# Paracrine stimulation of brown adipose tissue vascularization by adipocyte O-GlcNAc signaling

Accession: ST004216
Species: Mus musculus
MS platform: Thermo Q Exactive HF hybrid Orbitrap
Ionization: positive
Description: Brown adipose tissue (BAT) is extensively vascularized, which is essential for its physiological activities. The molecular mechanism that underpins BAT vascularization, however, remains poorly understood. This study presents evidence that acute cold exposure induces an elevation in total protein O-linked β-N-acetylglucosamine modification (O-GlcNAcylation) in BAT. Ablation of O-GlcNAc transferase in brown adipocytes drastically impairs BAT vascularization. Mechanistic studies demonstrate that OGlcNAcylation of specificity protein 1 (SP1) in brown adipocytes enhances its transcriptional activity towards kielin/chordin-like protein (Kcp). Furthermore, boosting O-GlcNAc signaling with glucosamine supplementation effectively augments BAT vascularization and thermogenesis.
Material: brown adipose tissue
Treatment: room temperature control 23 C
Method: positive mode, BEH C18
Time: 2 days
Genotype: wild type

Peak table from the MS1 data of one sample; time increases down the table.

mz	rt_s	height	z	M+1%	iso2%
362.886	758	3.6e5	-	-	-
360.848	758	3.6e5	-	-	-
218.035	758	3.5e5	-	-	-
153.007	758	3.4e5	-	-	-
265.940	758	3.3e5	-	-	-
359.851	758	3.2e5	-	-	-
346.869	758	2.8e5	-	-	-
276.895	758	2.8e5	-	-	-
323.226	758	2.8e5	-	-	-
173.066	758	2.8e5	-	-	-
262.916	758	4.8e6	-	-	-
159.969	758	3.3e6	-	-	-
160.181	758	3.2e6	-	-	-
70.981	758	1.6e6	-	-	-
103.007	758	1.1e6	-	-	-
167.023	758	1.0e6	-	-	-
221.070	758	9.2e5	-	-	-
142.959	758	8.1e5	-	-	-
228.895	758	7.3e5	-	-	-
175.028	758	6.9e5	-	-	-
162.989	758	6.7e5	-	-	-
279.930	758	6.3e5	-	-	-
246.862	758	5.7e5	-	-	-
152.947	758	5.6e5	-	-	-
278.888	758	5.5e5	-	-	-
153.005	758	5.2e5	-	-	-
320.235	758	5.0e5	-	-	-
280.927	758	4.9e5	-	-	-
124.976	758	4.8e5	-	-	-
218.911	758	4.8e5	-	-	-
247.929	758	4.4e5	-	-	-
177.993	758	4.3e5	-	-	-
171.990	758	4.2e5	-	-	-
187.005	758	4.2e5	-	-	-
363.099	758	3.8e5	-	-	-
124.973	758	3.7e5	-	-	-
223.049	758	3.6e5	-	-	-
376.298	758	3.3e5	-	-	-
260.921	758	2.8e5	-	-	-
130.963	759	2.6e6	-	-	-
146.997	759	2.3e6	-	-	-
139.963	759	2.0e6	-	-	-
133.959	759	1.1e6	-	-	-
86.964	759	9.7e5	-	-	-
129.981	759	8.5e5	-	-	-
245.115	759	4.8e5	-	-	-
86.953	759	3.3e6	-	-	-
160.953	759	1.5e6	-	-	-
102.128	759	1.4e6	-	-	-
232.891	759	9.1e5	-	-	-
146.165	759	8.3e5	-	-	-
186.981	759	6.5e5	-	-	-
113.977	759	5.7e5	-	-	-
95.974	759	4.6e5	-	-	-
97.023	759	3.1e5	-	-	-
264.917	759	2.8e5	-	-	-
127.956	760	2.9e6	-	-	-
104.948	760	2.3e6	-	-	-
108.959	760	2.0e6	-	-	-
99.969	760	1.9e6	-	-	-
121.987	760	1.6e6	-	-	-
127.964	760	1.4e6	-	-	-
106.944	760	1.1e6	-	-	-
90.949	760	1.0e6	-	-	-
117.980	760	9.5e5	-	-	-
147.952	760	9.2e5	-	-	-
107.972	760	7.1e5	-	-	-
120.959	760	6.4e5	-	-	-
129.960	760	5.6e5	-	-	-
115.964	760	5.3e5	-	-	-
179.978	760	4.6e5	-	-	-
119.975	760	4.0e5	-	-	-
102.954	760	3.7e5	-	-	-
135.957	760	3.5e5	-	-	-
234.886	760	3.4e5	-	-	-
110.957	760	3.3e5	-	-	-
137.955	760	3.1e5	-	-	-
280.618	760	2.9e5	-	-	-
159.982	760	4.9e6	-	-	-
152.969	760	4.0e6	-	-	-
129.980	760	2.9e6	-	-	-
161.970	760	2.7e6	-	-	-
587.549	760	1.8e6	1	36	-
89.961	760	1.7e6	-	-	-
302.260	760	1.6e6	2	42	-
184.986	760	1.5e6	-	-	-
163.965	760	1.1e6	-	-	-
118.944	760	1.1e6	-	-	-
138.952	760	1.0e6	-	-	-
114.956	760	9.0e5	-	-	-
100.932	760	8.8e5	-	-	-
603.523	760	7.0e5	1	34	-
99.512	760	4.6e5	-	-	-
120.943	760	4.0e5	-	-	-
162.954	760	3.9e5	-	-	-
102.932	760	3.7e5	-	-	-
189.007	760	3.6e5	-	-	-
146.003	760	3.5e5	-	-	-
118.955	760	3.4e5	-	-	-
140.951	760	3.3e5	-	-	-
219.032	760	2.7e5	-	-	-
116.972	761	4.1e6	-	-	-
100.957	761	3.0e6	-	-	-
154.965	761	1.6e6	-	-	-
118.968	761	1.5e6	-	-	-
126.968	761	1.4e6	-	-	-
96.938	761	1.2e6	-	-	-
192.009	761	9.8e5	-	-	-
170.978	761	8.0e5	-	-	-
116.960	761	6.8e5	-	-	-
76.953	761	5.5e5	-	-	-
139.988	761	5.0e5	-	-	-
184.996	761	4.9e5	-	-	-
132.062	761	3.8e5	-	-	-
165.985	761	3.1e5	-	-	-
161.184	761	2.9e5	-	-	-
322.952	761	2.9e5	-	-	-
115.015	761	9.3e5	-	-	-
191.972	761	5.4e5	-	-	-
146.955	761	3.0e5	-	-	-
565.567	762	1.2e6	1	37	-
101.965	762	6.8e5	-	-	-
132.964	762	2.9e5	-	-	-
290.926	762	3.9e5	-	-	-
120.943	762	3.1e5	-	-	-
106.964	763	4.8e6	-	-	-
74.060	763	2.2e6	-	-	-
76.076	763	1.2e6	-	-	-
88.076	763	1.1e6	-	-	-
90.949	763	8.8e5	-	-	-
194.118	763	5.6e5	-	-	-
160.990	763	4.3e5	-	-	-
113.036	763	2.9e5	-	-	-
178.985	763	4.8e6	1	5	-
173.962	763	1.9e6	-	-	-
205.988	763	1.7e6	-	-	-
128.964	763	1.1e6	-	-	-
164.970	763	3.9e5	-	-	-
276.946	763	3.6e5	-	-	-
140.996	763	3.5e5	-	-	-
91.957	764	7.6e5	-	-	-
194.980	764	1.0e6	-	-	-
180.981	765	1.9e6	-	-	-
145.967	765	5.2e5	-	-	-
96.963	765	6.1e5	-	-	-
86.060	766	3.0e5	-	-	-
192.980	767	3.0e6	-	-	-
97.004	767	9.8e5	-	-	-
158.974	767	7.5e5	-	-	-
235.973	767	4.4e5	-	-	-
250.119	767	2.8e5	-	-	-
160.983	768	5.5e5	-	-	-
191.000	768	3.7e5	-	-	-
205.016	768	3.5e5	-	-	-
256.895	768	2.8e5	-	-	-
96.963	768	1.6e6	-	-	-
163.112	768	5.6e5	-	-	-
307.084	768	4.2e5	-	-	-
128.071	768	4.2e5	-	-	-
161.057	768	3.4e5	-	-	-
213.168	769	5.8e5	-	-	-
174.989	769	5.1e5	-	-	-
146.974	769	3.0e5	-	-	-
160.006	769	3.0e5	-	-	-
122.975	770	2.3e6	-	-	-
210.978	770	5.8e5	-	-	-
198.994	770	5.7e5	-	-	-
309.084	770	3.0e5	-	-	-
413.785	770	3.0e5	-	-	-
272.907	770	2.8e5	-	-	-
234.058	770	2.8e5	-	-	-
109.024	771	4.8e6	-	-	-
95.008	771	4.1e6	-	-	-
153.050	771	4.0e6	1	5	-
113.019	771	2.5e6	-	-	-
250.992	771	2.2e6	-	-	-
228.196	771	1.3e6	-	-	-
286.883	771	8.7e5	-	-	-
237.013	771	5.4e5	-	-	-
130.034	771	4.8e5	-	-	-
288.879	771	4.4e5	-	-	-
251.123	771	4.1e5	-	-	-
217.005	771	3.2e5	-	-	-
421.772	771	2.9e5	-	-	-
118.964	771	1.6e6	-	-	-
88.953	771	1.5e6	-	-	-
224.993	771	1.5e6	-	-	-
167.964	771	1.1e6	-	-	-
238.884	771	1.0e6	-	-	-
200.974	771	9.6e5	-	-	-
202.971	771	6.3e5	-	-	-
139.035	771	6.2e5	-	-	-
123.983	771	6.0e5	-	-	-
270.910	771	5.0e5	-	-	-
294.877	771	4.1e5	-	-	-
204.970	771	3.6e5	-	-	-
290.878	771	3.6e5	-	-	-
137.019	771	3.1e5	-	-	-
156.962	771	3.1e5	-	-	-
256.853	771	3.0e5	-	-	-
136.035	771	2.9e5	-	-	-
169.045	771	2.9e5	-	-	-
182.978	771	2.8e5	-	-	-
190.980	771	2.8e5	-	-	-
158.963	772	3.9e6	-	-	-
96.963	772	3.3e6	-	-	-
181.979	772	3.2e6	-	-	-
143.951	772	2.8e6	1	6	-
105.963	772	2.5e6	-	-	-
160.960	772	2.4e6	1	16	73
98.960	772	1.8e6	1	11	76
183.976	772	1.7e6	-	-	-
184.979	772	1.7e6	-	-	-
152.951	772	1.5e6	-	-	-
107.960	772	1.4e6	1	14	64
185.975	772	1.4e6	-	-	-
186.976	772	1.0e6	1	18	57
192.993	772	7.5e5	-	-	-
168.948	772	6.5e5	-	-	-
169.960	772	6.1e5	-	-	-
240.881	772	5.6e5	-	-	-
296.874	772	5.5e5	-	-	-
146.949	772	5.4e5	-	-	-
254.857	772	4.9e5	-	-	-
196.976	772	4.5e5	-	-	-
171.959	772	4.2e5	-	-	-
170.944	772	3.9e5	-	-	-
165.070	772	3.8e5	-	-	-
242.880	772	3.7e5	-	-	-
179.013	772	3.4e5	-	-	-
285.886	772	3.0e5	-	-	-
298.873	772	3.0e5	-	-	-
180.984	772	2.8e5	-	-	-
140.068	772	2.8e5	-	-	-
153.070	772	4.3e6	1	4	-
121.044	772	2.2e6	-	-	-
222.998	772	3.9e5	-	-	-
136.062	772	3.5e5	-	-	-
206.956	772	2.8e5	-	-	-
121.008	773	2.7e6	-	-	-
135.023	773	1.7e6	-	-	-
153.034	773	1.1e6	-	-	-
522.284	773	5.4e5	-	-	-
570.283	773	5.2e5	-	-	-
292.618	773	4.9e5	-	-	-
280.618	773	3.9e5	-	-	-
151.055	773	3.5e5	-	-	-
304.618	773	3.4e5	-	-	-
224.128	773	3.1e5	-	-	-
164.998	773	2.8e5	-	-	-
181.029	773	4.0e5	-	-	-
107.028	774	2.9e6	-	-	-
99.512	774	1.3e6	-	-	-
100.510	774	6.0e5	-	-	-
106.520	774	3.2e5	-	-	-
93.013	775	1.8e6	-	-	-
145.990	775	5.6e5	-	-	-
157.978	775	3.8e5	-	-	-
113.964	776	3.5e6	1	4	-
74.953	776	7.0e5	-	-	-
139.953	776	4.3e5	-	-	-
281.912	776	4.1e5	-	-	-
177.993	776	4.1e5	-	-	-
148.954	776	3.7e5	-	-	-
295.928	776	2.8e5	-	-	-
117.971	777	2.6e6	-	-	-
158.998	777	1.3e6	-	-	-
148.002	777	1.1e6	-	-	-
151.001	777	5.2e5	-	-	-
121.966	777	4.6e5	-	-	-
117.992	777	4.1e5	-	-	-
150.998	777	3.8e5	-	-	-
87.960	777	2.9e5	-	-	-
136.990	777	1.9e6	-	-	-
135.982	777	1.3e6	-	-	-
105.971	777	1.1e6	-	-	-
177.009	777	7.5e5	-	-	-
166.013	777	7.4e5	-	-	-
213.959	777	7.4e5	-	-	-
102.968	777	6.0e5	-	-	-
122.930	777	5.6e5	-	-	-
185.974	777	4.2e5	-	-	-
191.024	777	4.0e5	-	-	-
180.029	777	3.2e5	-	-	-
171.959	777	3.1e5	-	-	-
169.009	777	2.9e5	-	-	-
196.003	778	2.2e6	1	5	-
153.992	778	4.1e5	-	-	-
90.948	778	2.9e6	-	-	-
119.951	778	2.6e6	1	2	-
102.948	778	2.3e6	-	-	-
103.956	778	1.0e6	-	-	-
128.987	778	8.2e5	-	-	-
252.974	778	5.6e5	-	-	-
89.940	779	1.2e6	-	-	-
72.937	779	1.0e6	-	-	-
207.967	779	3.1e5	-	-	-
71.929	779	3.0e5	-	-	-
172.977	779	3.9e6	-	-	-
117.935	779	7.2e5	-	-	-
231.970	779	3.3e5	-	-	-
173.029	780	1.8e6	-	-	-
294.920	780	1.3e6	1	5	-
105.935	780	1.9e6	-	-	-
348.070	780	3.0e5	-	-	-
133.966	781	1.7e6	-	-	-
179.992	781	4.4e5	-	-	-
215.948	781	3.2e5	-	-	-
161.982	782	2.8e6	1	4	6
118.943	782	2.3e6	-	-	-
159.013	782	1.3e6	-	-	-
164.977	782	1.1e6	-	-	-
129.955	782	3.6e5	-	-	-
73.945	783	3.1e5	-	-	-
91.956	783	6.5e5	-	-	-
163.974	783	3.3e5	-	-	-
163.981	784	3.8e5	-	-	-
147.966	784	5.8e5	-	-	-
191.972	786	1.2e6	-	-	-
280.904	786	3.1e5	-	-	-
113.964	796	3.3e6	-	-	-
132.958	796	2.4e6	-	-	-
128.951	804	3.4e6	-	-	-
143.959	804	1.2e6	-	-	-
177.956	808	1.1e6	-	-	-
143.959	811	1.0e6	-	-	-
149.961	812	5.0e6	-	-	-
143.959	813	1.1e6	-	-	-
135.946	814	4.8e5	-	-	-
163.941	814	5.5e5	-	-	-
158.962	817	2.0e6	-	-	-
113.964	818	2.8e6	-	-	-
190.988	818	1.4e6	-	-	-
130.967	819	4.0e5	-	-	-
114.972	821	2.0e6	-	-	-
142.967	821	1.4e6	-	-	-
182.986	822	1.4e6	-	-	-
113.964	823	2.9e6	-	-	-
159.969	823	2.7e6	-	-	-
114.972	823	2.1e6	-	-	-
128.951	823	4.4e6	-	-	-
170.982	823	1.1e6	-	-	-
130.967	823	4.5e5	-	-	-
143.959	828	1.1e6	-	-	-
143.959	831	1.2e6	-	-	-
190.988	833	1.5e6	-	-	-
130.967	835	3.8e5	-	-	-
149.961	839	2.9e6	-	-	-
118.086	839	2.5e6	-	-	-
128.951	841	4.2e6	-	-	-
113.964	846	2.7e6	-	-	-
149.961	847	2.8e6	-	-	-
143.959	847	1.1e6	-	-	-
128.951	848	4.1e6	-	-	-
182.985	848	1.6e6	-	-	-
184.986	848	1.1e6	-	-	-
130.967	848	3.2e5	-	-	-
113.964	853	2.8e6	-	-	-
128.951	854	3.8e6	-	-	-
143.959	855	1.0e6	-	-	-
143.959	858	1.0e6	-	-	-
84.960	861	1.7e6	-	-	-
118.086	863	2.6e6	-	-	-
128.951	865	3.8e6	-	-	-
190.988	865	1.4e6	-	-	-
143.959	870	1.0e6	-	-	-
118.086	872	2.5e6	-	-	-
113.964	872	2.5e6	-	-	-
128.951	872	3.6e6	-	-	-
128.951	875	4.0e6	-	-	-
114.972	875	1.7e6	-	-	-
128.951	880	3.5e6	-	-	-
158.962	883	1.3e6	-	-	-
190.988	884	1.4e6	-	-	-
118.086	885	2.4e6	-	-	-
190.988	888	1.4e6	-	-	-
158.962	888	1.3e6	-	-	-
143.959	890	9.7e5	-	-	-
128.951	891	3.8e6	-	-	-
113.964	891	2.7e6	-	-	-
118.086	891	2.6e6	-	-	-
84.960	891	1.8e6	-	-	-
161.970	892	6.6e5	-	-	-
143.959	897	1.0e6	-	-	-
